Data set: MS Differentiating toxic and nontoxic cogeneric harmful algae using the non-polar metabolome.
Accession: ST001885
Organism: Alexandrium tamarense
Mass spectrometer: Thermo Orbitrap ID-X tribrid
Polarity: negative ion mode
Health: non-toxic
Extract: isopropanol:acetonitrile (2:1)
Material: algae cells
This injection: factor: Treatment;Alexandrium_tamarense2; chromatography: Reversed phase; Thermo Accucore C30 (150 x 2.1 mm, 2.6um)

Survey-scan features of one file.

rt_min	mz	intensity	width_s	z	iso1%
2.67	902.549	4.4e5	3	-	-
2.68	597.391	4.4e5	5	-	-
2.68	883.467	4.2e5	3	1	46
2.69	913.601	5.0e5	7	-	-
2.69	672.488	2.9e5	4	-	-
2.69	891.657	2.7e5	4	-	-
2.69	775.456	2.3e5	3	-	-
2.70	1043.520	1.1e6	6	1	58
2.70	281.249	5.5e5	4	-	-
2.70	838.606	3.1e5	3	-	-
2.70	571.413	2.4e5	9	-	-
2.70	555.499	2.1e5	8	-	-
2.71	479.339	1.1e6	4	1	31
2.71	769.466	2.9e5	6	-	-
2.71	733.490	2.2e5	3	-	-
2.71	652.479	2.0e5	2	-	-
2.72	1022.658	6.5e5	3	1	65
2.72	725.557	5.0e5	6	-	-
2.72	1303.669	3.8e5	3	1	88
2.72	1165.617	3.7e5	4	1	70
2.72	1017.472	2.9e5	4	-	-
2.72	887.541	2.7e5	7	-	-
2.72	695.453	2.6e5	7	-	-
2.72	747.578	2.5e5	3	-	-
2.72	774.574	2.2e5	2	-	-
2.73	522.381	8.8e5	3	1	37
2.73	695.547	7.0e5	10	-	-
2.73	670.472	6.3e5	3	1	54
2.73	687.448	5.8e5	5	1	48
2.73	774.516	4.8e5	3	-	-
2.73	838.496	4.5e5	2	-	-
2.73	853.478	4.3e5	4	1	60
2.73	836.509	4.2e5	3	-	-
2.73	839.519	4.0e5	2	-	-
2.73	465.305	3.6e5	4	-	-
2.73	751.609	3.1e5	30	-	-
2.73	711.578	3.0e5	11	-	-
2.73	905.531	2.8e5	3	-	-
2.73	639.557	2.6e5	6	-	-
2.73	736.581	2.6e5	12	-	-
2.73	669.458	2.5e5	6	-	-
2.73	867.559	2.4e5	3	-	-
2.73	849.646	2.0e5	3	-	-
2.73	527.433	1.9e5	7	-	-
2.73	696.586	1.9e5	3	-	-
2.73	493.391	1.8e5	7	-	-
2.73	754.556	1.7e5	6	-	-
2.73	661.541	1.6e5	10	-	-
2.73	507.443	1.3e6	9	1	42
2.73	722.599	1.1e6	2	-	-
2.73	577.483	1.1e6	5	1	51
2.73	369.337	9.2e5	4	1	30
2.73	623.393	9.1e5	2	1	35
2.73	855.595	8.7e5	3	1	43
2.73	439.416	8.6e5	5	1	37
2.73	497.458	7.5e5	5	-	-
2.73	637.468	7.0e5	4	1	41
2.73	341.269	7.0e5	2	-	-
2.73	809.449	6.8e5	3	1	40
2.73	395.275	6.1e5	3	-	-
2.73	658.482	6.1e5	4	-	-
2.73	339.290	5.9e5	4	-	-
2.73	719.453	5.8e5	9	1	34
2.73	582.482	5.8e5	5	-	-
2.73	1045.534	4.6e5	3	-	-
2.73	381.337	4.0e5	6	-	-
2.73	757.466	3.9e5	3	-	-
2.73	781.620	3.3e5	7	-	-
2.73	549.490	3.1e5	8	-	-
2.73	731.474	2.8e5	4	-	-
2.73	511.474	2.7e5	6	-	-
2.73	711.505	2.3e5	4	-	-
2.73	859.577	2.3e5	7	-	-
2.73	598.476	2.2e5	5	-	-
2.73	622.505	2.1e5	4	-	-
2.73	383.317	2.1e5	4	-	-
2.73	819.635	1.6e5	8	-	-
2.74	403.307	1.3e6	4	1	23
2.74	492.370	1.3e6	3	1	38
2.74	623.525	1.3e6	9	1	36
2.74	579.499	1.0e6	5	-	-
2.74	635.525	9.3e5	10	-	-
2.74	837.548	6.4e5	4	1	36
2.74	597.510	5.8e5	6	1	42
2.74	667.552	5.6e5	27	-	-
2.74	989.548	4.7e5	2	-	-
2.74	650.544	4.2e5	10	-	-
2.74	917.552	3.9e5	4	-	-
2.74	684.488	3.9e5	2	1	62
2.74	633.510	3.8e5	4	-	-
2.74	484.410	3.8e5	11	-	-
2.74	699.423	3.6e5	3	-	-
2.74	647.525	3.3e5	9	-	-
2.74	663.484	3.3e5	5	-	-
2.74	759.482	3.1e5	4	-	-
2.74	795.636	2.2e5	6	-	-
2.74	789.495	2.0e5	5	-	-
2.74	871.522	2.0e5	7	-	-
2.74	682.570	1.9e5	4	-	-
2.74	156.981	1.8e5	4	-	-
2.74	696.514	1.8e5	10	-	-
2.74	810.619	1.7e5	5	-	-
2.75	885.483	1.3e6	4	1	56
2.75	738.457	1.1e6	4	1	35
2.75	787.464	8.4e5	4	1	61
2.75	873.504	8.1e5	4	1	58
2.75	637.386	4.3e5	4	-	-
2.75	785.452	4.0e5	4	1	62
2.75	587.431	3.4e5	3	1	52
2.75	510.462	2.6e5	13	-	-
2.75	713.464	2.5e5	5	-	-
2.75	821.651	2.3e5	4	-	-
2.75	671.453	2.2e5	5	-	-
2.75	684.506	2.0e5	6	-	-
2.75	863.662	1.9e5	10	-	-
2.75	754.592	1.9e5	6	-	-
2.76	861.593	6.0e5	7	-	-
2.76	1744.016	5.6e5	2	1	114
2.76	697.562	2.6e5	12	-	-
2.76	697.407	2.0e5	10	-	-
2.77	828.454	1.1e6	3	1	40
2.77	507.222	5.5e5	3	-	-
2.77	765.459	5.4e5	4	1	47
2.77	710.485	3.2e5	6	-	-
2.77	620.534	2.9e5	6	-	-
2.77	701.440	2.7e5	6	-	-
2.77	611.516	2.2e5	4	-	-
2.77	723.448	2.1e5	4	-	-
2.78	1768.015	8.7e5	3	1	115
2.78	897.570	5.2e5	4	1	47
2.78	783.506	3.4e5	12	-	-
2.78	784.509	2.9e5	4	-	-
2.78	835.467	2.5e5	4	-	-
2.78	851.564	2.2e5	8	-	-
2.78	804.925	2.1e5	3	-	-
2.78	1533.930	2.0e5	2	-	-
2.79	721.469	9.7e5	7	-	-
2.79	682.526	4.6e5	4	-	-
2.79	735.436	4.4e5	3	-	-
2.79	857.506	4.3e5	4	-	-
2.79	858.574	4.2e5	7	-	-
2.79	457.402	2.9e5	3	-	-
2.79	866.469	2.6e5	3	-	-
2.79	768.608	2.3e5	6	-	-
2.79	851.662	2.2e5	12	-	-
2.79	862.596	2.1e5	6	-	-
2.79	863.626	1.9e5	4	-	-
2.80	657.412	7.4e5	4	1	45
2.80	480.370	7.0e5	4	1	36
2.80	835.525	5.6e5	4	1	52
2.80	409.369	2.0e5	8	-	-
2.80	1069.536	1.7e5	2	-	-
2.81	860.590	1.1e6	7	-	-
2.82	666.495	1.3e6	7	1	45
2.82	579.499	1.3e6	4	-	-
2.82	565.520	7.7e5	4	1	34
2.82	833.509	6.5e5	3	1	38
2.82	563.468	5.4e5	10	-	-
2.82	780.473	5.3e5	4	1	60
2.82	722.472	4.1e5	7	-	-
2.82	649.468	3.6e5	6	-	-
2.82	541.412	3.6e5	7	-	-
2.82	656.466	2.7e5	3	-	-
2.82	733.490	2.0e5	6	-	-
2.82	692.555	1.9e5	11	-	-
2.82	640.487	1.8e5	7	-	-
2.83	862.548	9.6e5	2	1	47
2.83	509.459	6.1e5	9	-	-
2.83	702.479	4.4e5	4	-	-
2.83	595.530	4.2e5	6	-	-
2.83	451.416	3.8e5	3	-	-
2.83	637.432	3.3e5	5	-	-
2.83	561.416	2.9e5	2	-	-
2.83	825.472	2.5e5	8	-	-
2.83	793.621	2.2e5	3	-	-
2.83	635.562	2.0e5	4	-	-
2.83	664.560	1.8e5	10	-	-
2.84	967.666	6.9e5	4	1	65
2.84	715.418	3.4e5	4	-	-
2.84	817.466	2.2e5	4	-	-
2.84	665.463	1.8e5	9	-	-
2.84	634.469	5.9e5	4	1	47
2.84	958.549	1.9e5	3	-	-
2.85	1916.125	6.7e5	4	1	145
2.85	668.511	6.0e5	4	-	-
2.85	931.689	5.5e5	4	1	75
2.85	958.563	5.1e5	4	1	51
2.85	995.533	4.2e5	5	-	-
2.85	725.441	3.5e5	5	-	-
2.85	767.475	3.3e5	4	-	-
2.85	756.527	3.2e5	3	-	-
2.86	839.564	5.6e5	4	1	38
2.86	590.446	3.8e5	4	-	-
2.86	1117.542	3.6e5	5	-	-
2.86	459.327	3.5e5	5	-	-
2.86	1535.957	2.1e5	4	-	-
2.86	641.417	2.1e5	4	-	-
2.86	788.486	2.1e5	3	-	-
2.86	806.917	1.9e5	3	-	-
2.86	784.510	1.8e5	4	-	-
